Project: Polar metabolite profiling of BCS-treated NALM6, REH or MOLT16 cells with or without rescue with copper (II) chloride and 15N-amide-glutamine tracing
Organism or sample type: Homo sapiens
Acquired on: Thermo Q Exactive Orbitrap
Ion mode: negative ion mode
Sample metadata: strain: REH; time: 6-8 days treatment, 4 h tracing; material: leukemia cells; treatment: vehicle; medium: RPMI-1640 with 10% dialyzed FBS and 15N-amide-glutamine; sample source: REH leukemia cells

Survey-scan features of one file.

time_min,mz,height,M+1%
3.36,223.986,6.6e5,-
3.36,152.001,5.6e5,-
3.36,140.001,3.4e5,-
3.36,224.979,3.3e5,-
3.36,426.899,2.9e5,-
3.36,171.989,2.8e5,-
3.36,122.004,2.1e5,-
3.36,384.970,2.0e5,-
3.36,166.986,1.9e5,-
3.36,153.989,1.7e5,-
3.36,404.930,1.6e5,-
3.38,132.058,7.6e5,-
3.38,130.043,6.1e5,-
3.38,148.053,6.1e5,-
3.38,120.058,6.1e5,-
3.38,145.054,5.2e5,-
3.38,163.064,4.9e5,-
3.38,121.054,4.7e5,-
3.38,136.053,4.5e5,-
3.38,122.038,4.2e5,-
3.38,124.053,3.7e5,-
3.38,133.054,3.6e5,-
3.38,171.069,3.4e5,-
3.38,118.043,3.2e5,-
3.38,159.069,2.8e5,-
3.38,175.064,2.8e5,-
3.38,157.053,2.7e5,-
3.38,110.038,2.6e5,-
3.38,162.069,2.6e5,-
3.38,147.069,2.5e5,-
3.38,169.016,2.3e5,-
3.38,146.038,1.8e5,-
3.38,177.998,1.6e5,-
3.41,490.882,1.1e6,16
3.41,216.934,5.5e5,-
3.41,442.933,3.5e5,-
3.41,855.886,3.4e5,-
3.41,448.920,3.2e5,-
3.41,276.981,3.2e5,-
3.41,522.855,3.2e5,-
3.41,106.997,2.7e5,-
3.41,414.921,2.5e5,-
3.41,153.989,2.3e5,-
3.41,125.999,2.2e5,-
3.41,244.946,1.9e5,-
3.41,127.969,1.8e5,-
3.41,139.053,1.8e5,-
3.41,444.930,1.7e5,-
3.41,229.977,1.6e5,-
3.43,277.944,1.7e5,-
3.43,123.010,1.9e6,-
3.43,209.004,7.4e5,-
3.43,168.968,6.7e5,-
3.43,260.923,6.6e5,-
3.46,172.959,9.7e5,-
3.46,183.985,3.7e5,-
3.46,232.926,3.4e5,-
3.46,152.984,2.4e5,-
3.46,171.141,2.0e5,-
3.46,199.949,1.9e5,-
3.46,443.096,1.7e5,-
3.48,109.985,2.3e5,-
3.51,152.973,2.6e6,-
3.51,396.999,2.1e6,19
3.51,151.965,1.5e6,-
3.51,378.989,1.2e6,-
3.51,426.968,1.0e6,20
3.51,856.879,7.8e5,-
3.51,220.019,6.7e5,-
3.51,268.047,6.5e5,-
3.51,175.026,5.5e5,-
3.51,426.899,5.2e5,-
3.51,195.005,4.5e5,-
3.51,111.058,4.4e5,-
3.51,106.737,4.2e5,-
3.51,886.856,4.2e5,-
3.51,191.021,4.2e5,-
3.51,83.014,4.2e5,-
3.51,552.937,4.2e5,-
3.51,426.977,3.8e5,-
3.51,85.030,3.6e5,-
3.51,224.979,3.3e5,-
3.51,448.967,2.9e5,-
3.51,427.174,2.7e5,-
3.51,148.025,2.0e5,-
3.51,169.009,1.7e5,-
3.51,103.004,1.7e5,-
3.51,140.991,1.7e5,-
3.51,154.996,1.6e5,-
3.53,71.014,3.8e5,-
3.53,184.971,3.4e5,-
3.53,95.014,3.1e5,-
3.53,244.946,2.1e5,-
3.53,554.827,1.6e5,-
3.55,198.978,1.4e6,-
3.55,214.973,9.9e5,-
3.55,73.030,9.4e5,-
3.55,115.005,7.4e5,-
3.55,398.979,6.5e5,-
3.55,366.970,5.2e5,-
3.55,125.999,3.1e5,-
3.55,153.989,2.7e5,-
3.55,156.014,2.5e5,-
3.55,111.988,2.5e5,-
3.55,84.976,1.8e5,-
3.55,236.998,1.6e5,-
3.58,396.971,7.2e5,-
3.58,87.009,6.5e5,-
3.58,139.991,5.8e5,-
3.58,262.963,1.9e5,-
3.58,124.014,1.9e5,-
3.58,116.966,1.7e5,-
3.58,258.977,1.6e5,-
3.60,213.983,5.8e5,-
3.60,94.996,4.9e5,-
3.60,130.043,4.7e5,-
3.60,366.990,4.6e5,-
3.60,145.016,4.1e5,-
3.60,134.038,3.7e5,-
3.60,199.962,2.4e5,-
3.60,110.038,2.1e5,-
3.63,396.997,2.1e6,-
3.63,167.990,1.7e6,-
3.63,378.989,1.4e6,-
3.63,122.009,1.4e6,-
3.63,220.020,1.1e6,-
3.63,322.981,7.9e5,16
3.63,268.047,7.3e5,-
3.63,127.005,6.1e5,-
3.63,120.011,4.5e5,-
3.63,384.944,4.5e5,-
3.63,144.960,4.3e5,-
3.63,167.960,3.4e5,-
3.63,293.953,3.3e5,-
3.63,166.986,3.2e5,-
3.63,112.014,2.8e5,-
3.63,154.958,2.4e5,-
3.63,321.966,1.9e5,-
3.63,274.954,1.8e5,-
3.63,278.014,1.7e5,-
3.65,520.964,2.1e6,-
3.65,291.957,2.1e6,-
3.65,430.929,1.4e6,-
3.65,261.959,1.1e6,-
3.65,308.960,3.4e5,-
3.65,155.968,2.7e6,-
3.65,106.042,2.3e6,-
3.65,854.883,2.0e6,50
3.65,149.999,1.7e6,-
3.65,153.008,1.7e6,-
3.65,124.993,1.3e6,-
3.65,150.987,1.3e6,-
3.65,136.996,1.1e6,-
3.65,618.955,9.7e5,-
3.65,106.737,6.2e5,-
3.65,201.983,5.2e5,-
3.65,426.704,4.7e5,-
3.65,165.994,4.1e5,-
3.65,392.986,3.9e5,-
3.65,184.980,3.7e5,-
3.65,108.977,3.3e5,-
3.65,107.038,2.8e5,-
3.65,95.980,2.6e5,-
3.65,427.165,2.6e5,-
3.65,127.978,2.5e5,-
3.65,322.989,2.4e5,-
3.65,127.969,2.2e5,-
3.65,126.021,2.1e5,-
3.65,243.991,2.0e5,-
3.65,275.014,1.9e5,-
3.67,258.094,2.1e5,-
3.68,114.970,2.3e6,-
3.68,212.966,1.1e6,-
3.68,139.965,7.0e5,-
3.68,426.962,6.7e5,-
3.68,230.963,5.0e5,-
3.68,153.989,4.9e5,-
3.68,395.173,4.7e5,-
3.68,229.955,4.6e5,-
3.68,184.971,4.5e5,-
3.68,257.876,4.0e5,-
3.68,187.949,3.3e5,-
3.68,131.025,2.7e5,-
3.68,137.980,2.4e5,-
3.68,233.978,1.7e5,-
3.68,336.021,1.7e5,-
3.69,277.944,4.4e5,-
3.70,141.957,6.1e5,-
3.70,290.958,4.9e5,-
3.70,229.017,2.8e5,-
3.70,80.980,2.6e5,-
3.70,277.985,1.8e5,-
3.74,246.986,2.3e5,-
3.75,520.964,1.1e6,-
3.75,92.014,7.2e5,-
3.75,192.032,6.4e5,-
3.75,141.021,4.8e5,-
3.77,113.962,6.4e5,-
3.77,190.971,6.1e5,-
3.77,283.988,4.0e5,-
